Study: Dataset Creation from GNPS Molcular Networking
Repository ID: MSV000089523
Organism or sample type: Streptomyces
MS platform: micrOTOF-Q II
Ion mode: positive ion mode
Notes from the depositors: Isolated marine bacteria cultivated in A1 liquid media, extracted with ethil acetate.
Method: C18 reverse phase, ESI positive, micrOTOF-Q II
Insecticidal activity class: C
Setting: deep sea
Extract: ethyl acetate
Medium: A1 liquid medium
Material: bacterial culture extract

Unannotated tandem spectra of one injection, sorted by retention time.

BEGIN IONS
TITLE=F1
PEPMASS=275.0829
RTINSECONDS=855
92.0515 45
95.0784 55
97.0622 42
105.0767 100
108.0888 69
109.1012 45
111.0744 62
114.0916 36
116.0512 75
117.0621 39
119.0789 34
122.0673 39
128.0634 32
130.0608 50
133.0871 26
141.0695 48
146.0363 43
157.0654 31
256.0692 30
256.1531 26
258.1188 32
259.1314 77
END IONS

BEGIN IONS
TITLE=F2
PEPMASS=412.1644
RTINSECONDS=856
120.0426 38
129.0568 12
130.0516 8
132.0432 14
133.0499 7
155.0620 8
259.0855 50
260.0892 12
277.0973 100
278.1016 31
279.1031 4
END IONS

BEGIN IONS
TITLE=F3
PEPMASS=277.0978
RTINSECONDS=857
93.0573 13
95.0803 10
103.0448 10
105.0402 11
107.0485 12
122.0865 15
128.0661 19
129.0461 11
130.1042 9
131.0681 18
138.0395 14
139.0091 11
148.0760 10
154.0571 14
193.1136 12
259.0830 100
260.0894 27
261.1000 39
262.0670 8
267.0480 9
275.0909 23
277.0977 53
END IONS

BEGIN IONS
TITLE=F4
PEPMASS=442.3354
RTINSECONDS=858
91.0489 12
117.0910 100
267.1344 11
268.1062 14
271.0843 13
278.0985 11
280.0908 21
284.0918 11
291.2207 11
300.1195 11
309.0952 14
397.1190 21
410.1199 10
423.1316 14
424.1437 11
424.2205 12
425.1953 32
425.2997 97
426.1770 25
426.3089 25
427.2045 13
440.2747 32
END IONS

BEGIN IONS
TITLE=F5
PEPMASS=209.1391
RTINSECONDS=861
91.0469 100
92.0536 38
94.0624 47
97.0655 49
98.0560 46
103.0534 43
104.0602 21
105.0652 50
107.0972 75
109.0649 50
111.0720 25
114.0852 20
115.0546 94
117.0779 28
119.0786 26
131.0760 32
133.0595 28
135.1198 22
137.0924 21
140.0449 22
145.1042 19
149.1218 31
END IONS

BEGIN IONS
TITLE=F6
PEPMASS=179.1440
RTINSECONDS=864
91.0508 54
93.0602 83
94.0613 23
95.0821 100
103.0515 54
105.0700 78
107.1047 33
109.0623 99
111.0783 35
120.0375 20
120.9668 9
121.0705 44
132.0779 30
161.1106 8
END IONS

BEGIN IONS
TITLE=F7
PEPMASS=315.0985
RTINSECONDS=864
91.0529 8
104.0461 27
105.0311 44
106.0553 5
108.0440 5
120.0467 16
123.0882 9
132.0428 100
133.0567 5
150.0588 28
251.0888 8
269.0964 13
270.0056 26
271.0793 5
297.1280 5
298.0976 8
299.2232 6
END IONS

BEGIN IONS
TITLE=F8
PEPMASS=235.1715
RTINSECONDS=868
91.0511 33
93.0667 7
95.0830 11
103.0498 20
104.0610 8
105.0688 100
107.0823 49
109.0726 9
115.0532 34
116.0580 9
117.0673 22
119.0835 49
120.0870 11
121.0830 11
123.0798 20
128.0601 17
129.0647 8
131.0819 9
133.1000 10
135.0829 13
161.1028 8
191.1432 21
END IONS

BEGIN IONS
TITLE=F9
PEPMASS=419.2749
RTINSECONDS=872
95.0827 4
107.0818 2
109.0932 3
117.0640 2
132.0455 4
270.0912 2
274.0635 3
281.1844 2
301.1994 2
302.1439 3
318.1348 2
337.1491 2
347.2571 2
366.2617 3
375.1460 2
383.2622 3
399.1907 4
400.2070 4
402.2308 3
403.2244 4
417.2636 9
419.2735 100
END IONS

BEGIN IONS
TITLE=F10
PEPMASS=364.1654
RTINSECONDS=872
91.0515 48
92.0490 10
93.0642 10
105.0657 36
107.0804 30
109.0726 25
120.0442 35
121.0996 14
132.0428 27
137.0697 100
170.0975 14
215.1103 31
262.9521 14
277.9708 13
290.9820 20
306.0085 87
307.0164 11
308.0092 11
317.0277 10
327.2598 12
345.1048 12
347.1414 12
END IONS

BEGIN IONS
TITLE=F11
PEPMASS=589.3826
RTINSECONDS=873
97.0653 74
109.1032 46
121.0963 73
277.0899 82
281.0779 62
295.1827 60
321.2137 59
334.0987 56
345.3737 46
349.1790 53
367.1391 47
433.1057 48
438.2972 53
443.1910 100
451.2043 57
455.2031 49
553.1700 57
557.3604 52
573.2189 59
586.1910 55
586.2993 93
587.2049 91
END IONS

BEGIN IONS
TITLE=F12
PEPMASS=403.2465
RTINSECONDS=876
93.0646 6
104.0503 6
105.0527 12
107.0828 9
109.0620 9
119.0815 6
123.0826 7
132.0428 79
133.0461 8
147.0929 7
150.0554 18
297.1712 12
298.1658 6
349.3015 12
365.2374 6
367.2310 15
383.1801 15
384.1722 9
385.2203 17
386.1165 8
401.1903 6
403.2469 100
END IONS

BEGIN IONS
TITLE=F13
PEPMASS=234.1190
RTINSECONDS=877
104.0482 11
105.0329 19
106.0606 5
132.0434 100
133.0472 9
150.0554 26
END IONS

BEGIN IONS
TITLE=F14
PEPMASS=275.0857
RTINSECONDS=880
94.0539 36
95.0059 41
97.0116 46
105.0275 39
105.0863 39
107.9946 43
112.9431 46
116.0643 34
120.0644 40
123.0246 79
128.0658 40
132.0517 100
133.0804 41
137.1367 36
256.0023 50
259.0053 33
259.0912 39
260.0846 34
260.9710 43
268.1709 44
273.1439 49
275.0866 61
END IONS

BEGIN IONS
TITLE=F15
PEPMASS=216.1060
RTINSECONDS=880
91.0391 24
95.0377 31
101.0323 29
102.0404 47
103.0516 68
104.0449 86
105.0599 100
106.0701 69
107.0480 53
117.0667 26
118.0587 85
119.0426 47
121.0432 23
122.0633 27
128.0560 27
130.0647 64
131.0572 34
142.0656 24
143.0677 52
152.0914 29
157.0678 29
199.0936 28
END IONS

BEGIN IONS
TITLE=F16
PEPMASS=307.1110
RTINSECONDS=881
91.0491 6
105.0668 10
107.0743 8
117.0609 4
123.0210 14
150.0329 16
233.0756 7
247.0940 9
265.1000 6
275.0844 100
276.0850 18
307.1106 5
END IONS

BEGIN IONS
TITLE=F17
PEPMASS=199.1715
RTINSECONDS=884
91.0498 10
95.0809 8
97.0601 10
101.0614 8
105.0667 5
107.0823 7
109.1003 100
110.1053 13
121.0785 5
127.1104 6
END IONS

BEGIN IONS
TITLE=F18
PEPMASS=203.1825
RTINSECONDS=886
91.0504 35
92.0541 7
93.0642 13
95.0810 26
96.0827 4
102.0456 11
103.0505 39
105.0690 100
106.0757 12
107.0896 31
109.0986 25
115.0542 27
116.0606 7
117.0665 21
118.0721 7
119.0823 37
121.0840 4
128.0524 5
129.0679 7
131.0878 5
133.0970 11
147.1182 14
END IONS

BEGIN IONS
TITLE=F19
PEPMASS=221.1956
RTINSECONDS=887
91.0508 35
92.0524 9
95.0801 58
102.0421 34
103.0484 21
104.0587 10
105.0690 100
107.0822 61
109.1046 22
115.0524 8
117.0740 17
119.0822 29
121.0972 16
123.1125 13
124.1185 6
128.0501 58
129.0514 46
130.0521 13
131.0780 7
133.0999 18
146.0547 8
156.0424 13
END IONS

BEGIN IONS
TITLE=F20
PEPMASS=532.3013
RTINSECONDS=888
120.0773 15
124.0755 21
279.1925 11
283.1670 6
373.2105 27
374.2184 7
377.2018 6
391.2197 100
392.2240 21
515.1909 4
530.2734 5
END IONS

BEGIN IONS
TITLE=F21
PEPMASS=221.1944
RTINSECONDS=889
91.0504 23
92.0546 5
93.0645 8
95.0809 47
102.0489 12
103.0506 13
105.0669 100
106.0732 9
107.0829 29
109.0988 32
111.0866 6
117.0698 7
119.0831 28
121.1010 12
123.1167 8
128.0486 26
129.0566 29
130.0593 5
133.0991 6
135.1190 7
147.1138 8
156.0486 5
END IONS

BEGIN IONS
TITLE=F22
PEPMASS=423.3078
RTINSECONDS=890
96.0832 4
107.0801 3
115.0651 4
120.0568 4
121.0857 3
279.0986 3
283.0840 3
287.2159 3
325.0999 3
328.1181 3
336.1269 2
342.2199 3
353.2350 4
369.2516 3
371.2523 5
372.1946 3
380.1284 3
405.1338 4
406.1697 4
407.1408 32
421.2805 28
423.3078 100
END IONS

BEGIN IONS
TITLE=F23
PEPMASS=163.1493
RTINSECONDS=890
91.0504 20
103.0453 16
105.0660 100
117.0721 14
END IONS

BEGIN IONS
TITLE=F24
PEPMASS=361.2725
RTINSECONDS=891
103.0528 15
107.0859 13
109.0682 20
117.0736 14
272.0814 13
273.1034 12
299.0831 23
303.1139 72
304.1048 17
317.1220 24
319.1146 13
321.1288 51
327.2514 14
337.1026 13
342.0958 19
343.1419 34
344.0927 15
344.1886 12
345.1250 100
345.2495 19
346.1288 12
359.1636 12
END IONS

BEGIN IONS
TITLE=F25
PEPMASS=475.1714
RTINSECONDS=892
105.0651 3
111.0283 2
125.0367 2
413.1703 9
414.1597 3
423.1708 2
431.1833 3
439.1531 6
440.1402 4
441.1772 6
442.1746 2
457.1598 43
458.1644 13
459.1712 24
460.1672 3
475.1710 100
END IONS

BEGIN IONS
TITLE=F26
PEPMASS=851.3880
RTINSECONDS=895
437.1869 100
438.1856 100
439.1848 27
440.1903 9
453.1595 8
497.1482 13
END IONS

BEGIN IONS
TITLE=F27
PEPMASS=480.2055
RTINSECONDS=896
98.0036 3
105.0671 5
107.0817 8
111.0239 13
115.0501 4
119.0809 4
138.0390 5
277.0867 6
278.1048 14
346.1477 3
395.1821 6
417.2079 4
419.1944 4
425.1608 3
435.2010 4
443.1771 6
460.1798 6
461.1884 36
462.1767 15
463.1962 7
478.1890 16
480.2062 100
END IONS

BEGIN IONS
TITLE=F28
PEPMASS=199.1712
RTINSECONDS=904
91.0508 55
93.0689 19
95.0754 34
97.0604 35
98.0591 24
100.0648 18
101.0587 49
103.0486 12
105.0699 17
107.0751 34
109.0999 100
110.1037 19
115.0426 18
116.0507 11
120.0821 13
121.1017 24
123.1162 12
127.1040 44
133.0894 12
139.0731 12
154.0856 14
197.1125 20
END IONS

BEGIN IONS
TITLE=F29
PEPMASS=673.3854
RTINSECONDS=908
150.0544 8
249.1011 16
267.1128 100
268.1080 12
353.2479 8
389.2624 9
407.2820 12
408.2937 7
671.2570 5
END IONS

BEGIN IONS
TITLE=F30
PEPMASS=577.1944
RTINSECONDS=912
97.0774 2
108.0834 1
130.0615 2
132.0412 2
144.0769 1
284.1057 3
286.1070 1
312.1191 2
325.1706 1
326.1061 1
341.2217 1
344.1041 1
350.0858 1
356.1266 1
382.1090 1
386.1887 1
453.2017 1
504.2057 1
519.1808 1
562.1391 1
575.2278 5
577.1893 100
END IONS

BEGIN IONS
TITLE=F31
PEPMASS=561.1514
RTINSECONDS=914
260.0972 3
265.0870 3
275.1037 2
278.1030 3
279.1187 3
302.0705 5
349.1155 3
355.1171 3
356.1203 2
379.1353 3
381.1166 3
383.1028 3
389.1479 2
414.1185 3
421.1412 2
481.1798 4
482.1793 16
483.1827 7
541.1876 3
559.1593 5
559.3163 4
561.1527 100
END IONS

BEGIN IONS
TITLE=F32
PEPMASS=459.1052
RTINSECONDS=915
105.0697 5
117.0579 9
119.0839 4
120.0354 8
276.0842 6
284.1112 6
320.1148 4
333.1275 6
351.0879 6
379.1198 7
403.1508 6
412.0930 5
413.1141 4
421.1670 5
440.1866 5
441.1430 9
442.1412 12
443.1531 16
443.2913 5
457.2212 8
457.3346 6
459.1082 100
END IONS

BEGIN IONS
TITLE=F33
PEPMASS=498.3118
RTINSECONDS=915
91.0431 3
105.0594 3
111.0734 2
120.0372 2
123.0819 3
125.0715 3
276.1101 3
277.1208 2
291.1268 2
301.0898 3
304.1384 3
309.1126 2
314.0974 2
321.0826 2
335.1095 3
345.0840 3
363.0933 3
378.1801 2
388.1369 3
453.1380 3
496.2024 4
498.3107 100
END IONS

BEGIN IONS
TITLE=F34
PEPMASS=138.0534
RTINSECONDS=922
92.0434 93
119.9538 17
120.0502 100
121.0382 49
END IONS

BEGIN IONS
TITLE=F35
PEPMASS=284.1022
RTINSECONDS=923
91.0500 34
95.0825 39
97.0642 8
103.0517 11
105.0698 100
106.0726 9
107.0268 8
107.0855 31
109.0956 25
119.0830 73
121.0998 12
130.0674 11
133.0975 21
140.0558 28
141.0457 12
146.0642 9
147.1135 29
158.0534 9
167.0667 16
185.0705 10
267.1727 55
284.1040 99
END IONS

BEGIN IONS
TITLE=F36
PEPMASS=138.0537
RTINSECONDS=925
81.1025 31
92.0455 31
119.9599 6
120.0404 100
END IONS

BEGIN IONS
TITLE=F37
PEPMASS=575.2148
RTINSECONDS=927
120.0601 2
144.0532 2
267.0678 3
275.0866 5
284.1122 4
293.1733 2
299.1355 2
327.2561 4
363.0895 2
439.1406 2
459.1743 2
533.2096 2
534.1948 2
537.1498 4
538.1624 3
555.1902 2
556.1878 4
557.1409 2
558.3234 2
559.1497 4
573.1788 6
575.2120 100
END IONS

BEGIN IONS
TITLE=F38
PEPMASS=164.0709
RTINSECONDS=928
104.8839 6
105.0653 100
107.0722 13
117.0554 28
120.0812 14
121.0730 17
END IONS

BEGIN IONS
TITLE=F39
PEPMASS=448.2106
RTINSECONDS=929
105.0702 90
119.0819 8
120.0436 11
298.1722 11
315.1541 11
338.9885 10
342.1933 9
367.1828 24
386.1068 12
388.1810 8
410.1963 21
411.1783 10
412.2505 11
413.0458 10
413.1840 15
416.1829 8
428.2105 43
429.1955 26
430.2623 8
431.1953 15
445.2090 10
446.2170 100
END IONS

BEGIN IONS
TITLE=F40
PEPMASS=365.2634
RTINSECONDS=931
95.0757 1
105.0651 1
106.0760 1
107.0820 1
120.0757 1
125.0923 1
145.1014 1
272.0666 1
273.0856 1
277.0952 1
278.1031 1
300.1564 2
327.2791 1
329.2771 1
335.1195 1
345.1259 2
346.1893 1
347.2924 2
358.2096 1
363.1260 2
363.2490 11
365.2643 100
END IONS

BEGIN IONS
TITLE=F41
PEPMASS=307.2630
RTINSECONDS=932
91.0515 47
92.0507 27
93.0671 33
95.0804 34
97.0597 29
104.0659 29
105.0695 24
107.0823 100
108.0827 44
109.0995 46
111.1130 44
118.0646 53
132.0433 28
139.1116 40
145.1153 20
167.0671 20
267.0623 23
270.1420 25
273.1443 58
279.0950 21
289.1541 36
290.1480 38
END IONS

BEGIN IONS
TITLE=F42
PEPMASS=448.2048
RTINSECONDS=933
92.0435 1
95.0620 1
98.0128 2
104.0538 2
105.0667 18
109.0684 2
120.0425 4
132.0816 1
284.1310 1
338.0068 1
398.1907 2
410.1880 3
415.2194 1
416.2114 3
428.2004 12
429.1912 5
430.2072 2
431.2061 2
445.2129 3
446.2166 28
448.2046 100
END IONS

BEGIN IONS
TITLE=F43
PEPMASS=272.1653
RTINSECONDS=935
91.0468 4
104.0473 100
105.0519 36
115.0516 7
116.0574 11
117.0667 6
130.0650 7
131.0809 7
134.0540 9
150.0617 8
255.0919 6
END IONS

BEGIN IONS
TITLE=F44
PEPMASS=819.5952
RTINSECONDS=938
421.2892 100
422.2932 63
423.2990 13
END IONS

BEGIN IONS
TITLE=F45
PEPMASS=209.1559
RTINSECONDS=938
92.0204 6
97.0164 6
98.0567 15
103.0493 5
104.0503 5
105.0673 5
107.0531 11
109.0064 12
109.0702 6
110.0761 7
113.0352 6
115.0536 100
119.0678 9
120.0396 21
121.0680 5
123.0196 6
134.0897 5
135.0973 5
141.0552 6
142.0610 6
154.0716 6
166.0492 5
END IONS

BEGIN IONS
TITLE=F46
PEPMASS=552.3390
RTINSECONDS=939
100.0161 5
106.9967 5
130.0660 6
275.1125 10
300.1295 10
301.1439 6
307.1128 33
308.1206 6
312.1339 35
401.1481 16
458.1862 7
476.1855 8
491.1393 6
493.1656 6
516.3242 17
519.1480 6
534.3324 12
535.3195 5
537.1547 58
550.1688 5
550.3235 7
552.3377 100
END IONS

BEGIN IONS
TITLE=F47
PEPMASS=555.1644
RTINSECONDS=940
100.0181 17
105.0689 11
275.1378 8
295.1313 12
312.1364 14
313.1304 14
341.1426 12
359.1482 8
393.1308 8
401.1489 19
439.1248 9
458.1871 24
476.1954 29
477.2004 13
493.1546 10
507.1563 9
537.1520 100
538.1577 27
539.1615 13
552.3402 25
553.3356 30
555.1682 15
END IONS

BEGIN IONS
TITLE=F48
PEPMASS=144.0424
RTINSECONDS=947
100.0278 38
112.0284 80
113.0242 100
114.0091 39
END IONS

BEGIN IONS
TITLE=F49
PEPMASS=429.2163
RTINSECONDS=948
105.0662 3
298.1239 3
312.1411 5
313.1378 2
325.1223 2
327.1450 22
328.1454 5
341.1607 15
342.1696 3
355.1631 2
359.2589 2
371.1422 4
372.1334 2
385.1560 3
386.1835 2
399.1672 3
400.1772 3
411.2671 2
413.1056 3
413.1856 3
427.2369 2
429.2162 100
END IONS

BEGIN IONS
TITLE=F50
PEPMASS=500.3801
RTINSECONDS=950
104.0445 33
109.0923 24
117.0898 100
118.0814 28
132.0443 23
276.1023 25
291.2029 39
314.1733 54
315.1610 23
319.0916 20
357.1541 20
364.1219 19
373.1395 20
381.1156 20
445.2783 20
464.2908 32
465.2689 21
466.1544 22
483.3426 78
484.1488 23
484.3555 22
498.2304 40
END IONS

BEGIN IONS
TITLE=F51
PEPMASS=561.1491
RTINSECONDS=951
105.0694 13
132.0465 5
273.1035 5
298.1367 5
319.0704 6
325.1196 6
336.1064 5
358.1299 5
369.2682 5
381.0884 6
414.1238 5
420.1572 5
423.1717 5
442.0892 5
465.1776 6
481.1801 8
482.1830 23
525.1924 7
542.2633 7
544.2728 5
559.2142 8
561.1486 100
END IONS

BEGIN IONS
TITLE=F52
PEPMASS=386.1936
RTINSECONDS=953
91.0478 4
93.0652 4
105.0510 6
107.0908 8
109.1055 5
120.0512 4
121.0942 4
132.0443 41
133.0965 5
150.0530 6
269.9749 4
334.2269 7
340.0963 8
343.1077 7
344.1883 5
352.2247 18
353.2393 8
354.1472 5
368.2136 4
370.2328 17
384.1853 5
386.1942 100
END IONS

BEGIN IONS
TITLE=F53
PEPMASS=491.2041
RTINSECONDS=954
91.0466 3
101.0624 2
105.0670 7
115.0504 3
119.0836 2
275.1184 4
354.1236 8
355.1403 2
381.1895 4
399.2073 4
407.1761 3
425.1878 7
426.1940 3
443.1967 27
444.1920 8
445.1928 3
447.2074 3
471.1252 2
473.1832 12
475.1794 5
489.1510 6
491.2005 100
END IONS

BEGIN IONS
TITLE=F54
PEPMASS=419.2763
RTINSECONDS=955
95.0773 1
102.0458 1
104.0566 1
107.0772 1
109.0965 1
121.0980 1
265.0919 1
273.0780 1
276.0918 1
310.0652 1
358.7899 1
360.1587 4
361.1628 1
363.2525 1
365.2903 1
385.3045 4
386.3033 1
399.2278 1
400.2050 1
402.2200 1
417.2389 1
419.2733 100
END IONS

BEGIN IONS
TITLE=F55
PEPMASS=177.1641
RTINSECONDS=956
91.0443 100
93.0670 30
95.0766 32
103.0532 43
105.0665 22
106.0716 44
107.0470 50
107.1199 11
117.0581 30
126.8404 17
129.9764 18
130.0590 35
132.0502 28
135.0527 22
END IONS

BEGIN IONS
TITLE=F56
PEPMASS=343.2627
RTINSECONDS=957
91.0490 39
95.0816 26
105.0660 45
107.0775 35
109.1149 22
120.0416 21
132.0398 50
146.0574 62
240.2302 40
253.1143 14
257.1138 14
285.0862 16
297.1213 98
298.1313 17
309.2509 14
315.1358 100
316.1312 36
325.0508 14
325.1642 14
326.1427 19
326.2591 16
327.1974 14
END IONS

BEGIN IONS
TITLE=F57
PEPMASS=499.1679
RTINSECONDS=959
105.0677 2
109.0954 1
117.0874 7
135.0893 1
277.1062 1
291.2051 3
305.0880 1
309.2201 2
315.0824 1
316.1118 1
341.1605 2
360.1218 1
363.1190 1
405.2144 2
465.1524 1
482.3119 1
483.3503 5
484.3711 2
496.2558 1
497.1527 2
497.2722 3
499.1672 100
END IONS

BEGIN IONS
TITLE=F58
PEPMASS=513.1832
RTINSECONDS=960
105.0719 7
107.0916 5
120.0476 5
273.1775 4
277.0914 14
287.0721 5
299.1198 8
303.1024 5
307.1121 7
321.1170 6
346.1071 4
375.1132 4
376.1220 6
378.1599 4
380.3273 6
382.1696 5
387.1320 4
458.1368 5
495.2518 6
510.2107 5
511.2706 12
513.1834 100
END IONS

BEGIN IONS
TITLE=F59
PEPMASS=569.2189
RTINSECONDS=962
105.0432 3
286.1676 3
317.1012 3
322.1528 3
328.1233 3
374.1544 4
416.1823 5
417.0888 3
429.1564 3
432.1597 3
457.1970 3
492.1771 3
505.1610 3
523.1349 3
536.1581 3
550.3247 3
552.1476 11
553.1385 7
554.1573 3
566.3680 3
567.2267 8
569.2242 100
END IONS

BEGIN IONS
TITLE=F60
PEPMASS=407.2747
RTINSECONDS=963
91.0520 21
95.0787 11
105.0632 11
109.0982 14
113.0927 13
119.0818 11
120.0464 14
132.0513 37
150.0517 10
286.1125 9
307.0958 10
309.0951 8
335.2083 12
352.2238 31
370.2366 100
371.2400 41
388.2469 62
389.1232 12
389.2486 22
390.1872 10
405.2832 11
407.2714 94
END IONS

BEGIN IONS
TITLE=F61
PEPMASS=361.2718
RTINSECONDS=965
95.0769 46
99.0730 18
105.0680 67
106.0731 31
107.0841 100
109.0871 19
119.0786 27
132.0458 21
133.0981 19
277.0923 20
284.1216 26
303.9916 18
306.2469 19
311.0948 22
321.1524 34
326.1865 40
327.2627 32
342.2133 18
343.1375 16
344.1533 16
345.2676 16
346.1769 18
END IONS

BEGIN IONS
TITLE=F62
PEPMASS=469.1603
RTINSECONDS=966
105.0680 20
107.0794 9
109.0587 9
313.1302 9
315.1285 10
330.1147 11
331.1324 11
333.1250 14
334.1098 9
336.1129 11
350.1269 8
364.1581 10
381.2885 11
397.3045 17
435.2000 12
450.1867 10
451.1033 16
451.2135 17
453.2304 9
467.1915 14
467.3315 19
469.1554 100
END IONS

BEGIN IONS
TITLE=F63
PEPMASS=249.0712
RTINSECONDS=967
90.0292 5
92.0422 6
102.0327 45
103.0430 10
104.0245 10
106.0188 5
113.0129 6
115.0494 12
117.0549 12
120.0475 25
121.1061 5
129.0586 4
130.0346 100
131.0390 8
136.0741 6
137.0266 5
140.0408 6
145.0389 8
166.0624 11
185.0705 7
220.1109 5
247.1398 6
END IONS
